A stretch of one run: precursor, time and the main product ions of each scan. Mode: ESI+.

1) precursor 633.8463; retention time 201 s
Product m/z,Height
633.8487,999
630.8623,720
631.3611,704
622.3458,532
631.8596,510
133.0844,365
630.3286,247
207.1387,193
623.3557,167
117.0969,156

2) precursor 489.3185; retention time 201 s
Product m/z,Height
489.3125,999
480.7989,572
483.2804,563
481.3007,200
472.2910,141
133.0866,140
483.7850,139
481.8051,102
232.1294,65
295.6856,63

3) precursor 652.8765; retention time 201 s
Product m/z,Height
652.8734,999
650.3953,402
650.8935,327
133.0866,282
641.8854,282
337.1423,251
337.1064,223
644.3467,223
305.1601,193
644.8649,187

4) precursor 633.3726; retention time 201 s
Product m/z,Height
633.3655,999
631.3557,272
630.8599,214
133.0873,153
622.3390,148
461.2300,75
137.0598,66
230.1538,66
630.3309,66
199.1025,63

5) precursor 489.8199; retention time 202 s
Product m/z,Height
483.2847,999
481.3040,969
480.8022,841
483.7743,548
489.8145,536
481.8088,360
133.0855,280
265.1638,274
144.0729,256
177.1163,256

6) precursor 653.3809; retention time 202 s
Product m/z,Height
653.3716,999
650.8969,564
644.3563,531
650.3956,402
651.4099,222
337.1061,209
644.8553,196
337.1425,186
217.1086,182
642.3851,182

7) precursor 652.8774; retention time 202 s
Product m/z,Height
652.8723,999
650.8927,530
641.8879,408
133.0848,313
650.3966,287
337.1040,239
644.3700,230
644.8596,178
651.3238,156
642.3784,152

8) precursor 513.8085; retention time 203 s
Product m/z,Height
513.8031,999
511.3276,678
502.8096,353
505.2918,319
511.8265,270
503.3167,266
505.7923,252
133.0852,165
503.8135,130
494.3040,88

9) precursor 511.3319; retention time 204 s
Product m/z,Height
511.3261,999
502.8108,728
505.2900,457
503.3151,361
133.0866,264
505.7919,205
503.8174,149
494.3023,144
506.2937,125
240.1222,103

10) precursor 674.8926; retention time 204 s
Product m/z,Height
674.8859,999
672.4109,402
672.9101,320
663.8978,136
365.1296,129
666.3715,100
437.2415,87
111.0445,78
666.8647,72
349.1793,67

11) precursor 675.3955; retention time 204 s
Product m/z,Height
672.9078,999
672.4128,641
666.8768,402
673.4081,392
365.1354,348
481.2571,338
663.8971,278
665.3929,278
337.1043,268
393.2065,253

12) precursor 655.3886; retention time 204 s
Product m/z,Height
133.0861,999
135.0722,547
653.3729,452
283.1730,428
652.8684,416
337.1050,404
375.2085,369
644.3651,369
205.0477,357
177.1262,345

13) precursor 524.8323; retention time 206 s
Product m/z,Height
524.8277,999
516.3090,237
177.1123,189
133.0859,146
181.0522,93
317.7005,88
254.1395,86
265.1623,84
516.8140,82
523.2667,79

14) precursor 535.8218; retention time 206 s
Product m/z,Height
535.8172,999
533.3397,599
533.8402,420
524.8273,281
527.3033,262
525.3262,181
527.8056,147
133.0871,137
528.3060,109
144.0773,63

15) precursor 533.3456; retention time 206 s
Product m/z,Height
533.3414,999
524.8284,456
527.3063,427
133.0859,278
525.3270,270
527.8060,166
177.1114,123
525.8342,105
243.1510,83
526.3615,77

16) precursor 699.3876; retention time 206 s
Product m/z,Height
699.3804,999
696.9001,638
697.3944,519
696.3738,361
481.2588,165
437.2368,114
688.3820,114
695.3851,112
688.8940,104
133.0829,94

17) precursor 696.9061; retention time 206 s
Product m/z,Height
696.8999,999
694.4241,678
694.9214,266
393.2053,263
688.8998,263
133.0861,208
685.9064,190
688.3851,175
221.1378,157
613.3424,150

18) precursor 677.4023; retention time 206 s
Product m/z,Height
677.3926,999
365.1346,695
181.0480,259
337.1035,193
666.3777,164
675.3934,164
332.1609,156
661.4004,148
674.8737,140
366.1395,132

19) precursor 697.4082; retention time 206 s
Product m/z,Height
697.4099,999
694.4238,942
688.3829,500
695.4334,478
688.8868,394
686.9041,380
686.4122,373
133.0855,366
177.1165,338
481.2667,323

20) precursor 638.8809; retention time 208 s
Product m/z,Height
638.8760,999
636.3954,641
636.9038,414
630.3604,272
630.8724,227
627.8876,205
628.8843,205
537.2834,142
133.0851,130
365.1218,119

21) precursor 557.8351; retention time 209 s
Product m/z,Height
557.8304,999
555.3507,904
555.8537,524
546.8408,206
549.8292,197
547.3399,146
549.3174,144
547.8432,132
177.1122,105
133.0852,99

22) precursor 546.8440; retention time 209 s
Product m/z,Height
546.8375,999
221.1366,145
133.0828,121
342.7092,117
177.1149,110
365.1318,110
107.0903,103
393.2628,96
222.1322,93
526.9965,93

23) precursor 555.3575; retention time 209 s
Product m/z,Height
555.3517,999
133.0873,465
553.3454,218
546.8412,213
547.3384,196
549.3168,184
177.1128,179
553.3088,175
102.0707,166
552.8386,158

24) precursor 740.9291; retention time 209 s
Product m/z,Height
740.9271,999
738.4460,548
738.9502,388
133.0884,262
739.2250,154
437.2306,150
349.1805,133
730.9291,129
481.2599,126
526.2929,126

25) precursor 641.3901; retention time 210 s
Product m/z,Height
133.0853,999
639.3773,788
638.8656,563
587.2690,408
629.3901,394
631.3969,394
342.0875,380
547.3134,380
557.2419,380
584.6654,380

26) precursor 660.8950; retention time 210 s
Product m/z,Height
660.8896,999
658.4123,753
658.9138,569
649.8929,201
144.0740,167
337.1019,160
221.1364,149
652.8815,149
574.2228,139
652.3724,135

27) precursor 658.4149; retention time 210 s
Product m/z,Height
658.4109,999
133.0855,305
649.9024,199
177.1103,171
181.0486,123
144.0750,106
650.3967,104
569.3171,92
299.1603,87
543.2650,87

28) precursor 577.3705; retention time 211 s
Product m/z,Height
577.3674,999
568.8516,332
571.3251,267
569.3585,196
365.1381,188
133.0864,152
177.1150,136
574.2779,117
572.3239,106
265.1609,98

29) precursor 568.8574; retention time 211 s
Product m/z,Height
568.8520,999
567.3275,183
133.0863,155
560.8457,141
263.1454,138
567.2947,134
560.3433,124
565.9728,103
451.1743,100
558.6699,100

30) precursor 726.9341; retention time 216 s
Product m/z,Height
726.9291,999
724.9502,579
724.4478,567
133.0883,304
716.4399,218
613.3416,154
453.2035,128
321.2026,109
725.3044,109
493.2660,105

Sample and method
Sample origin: Homo sapiens
Instrument: maXis
Material: skin swab
Dataset: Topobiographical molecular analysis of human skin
